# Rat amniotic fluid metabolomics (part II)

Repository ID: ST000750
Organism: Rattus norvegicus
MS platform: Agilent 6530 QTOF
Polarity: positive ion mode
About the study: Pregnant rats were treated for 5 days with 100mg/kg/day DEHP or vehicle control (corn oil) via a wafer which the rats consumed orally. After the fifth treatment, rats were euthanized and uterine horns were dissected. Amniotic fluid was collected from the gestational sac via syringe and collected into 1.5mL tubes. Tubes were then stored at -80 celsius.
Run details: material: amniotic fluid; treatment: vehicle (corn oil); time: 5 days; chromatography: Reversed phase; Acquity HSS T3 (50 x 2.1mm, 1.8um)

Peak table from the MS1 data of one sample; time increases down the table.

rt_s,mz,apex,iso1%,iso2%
1328,297.150,6.4e3,-,-
1328,276.633,6.3e3,-,-
1328,322.243,5.2e3,-,-
1328,624.277,3.3e3,-,-
1328,693.472,3.1e3,-,-
1328,527.806,2.9e3,-,-
1328,277.633,2.7e3,-,-
1328,487.328,2.7e3,-,-
1328,578.276,2.6e3,-,-
1328,372.527,2.0e3,-,-
1328,515.312,8.7e3,51,-
1328,467.242,8.0e3,-,-
1328,324.257,6.3e3,-,-
1328,309.624,5.6e3,-,-
1328,333.243,5.3e3,-,-
1328,417.779,4.8e3,54,-
1328,586.305,4.7e3,-,-
1328,275.634,2.9e3,-,-
1328,298.147,2.7e3,-,-
1328,295.202,2.5e3,-,-
1328,299.143,2.0e3,-,-
1328,445.263,2.0e3,-,-
1329,463.303,1.0e4,29,-
1329,454.293,9.6e3,-,-
1329,325.238,5.6e3,-,-
1329,273.648,3.7e3,-,-
1329,380.250,3.6e3,-,-
1329,369.244,2.7e3,-,-
1329,476.277,2.6e3,-,-
1329,297.242,9.8e3,16,-
1329,508.336,7.7e3,33,-
1329,246.624,6.0e3,28,-
1329,168.017,2.1e3,-,-
1330,507.329,1.2e4,-,-
1330,339.223,1.0e4,20,-
1330,350.302,6.3e3,-,-
1330,294.174,4.9e3,-,-
1330,214.917,3.4e3,-,-
1330,319.227,3.3e3,-,-
1330,253.150,2.8e3,-,-
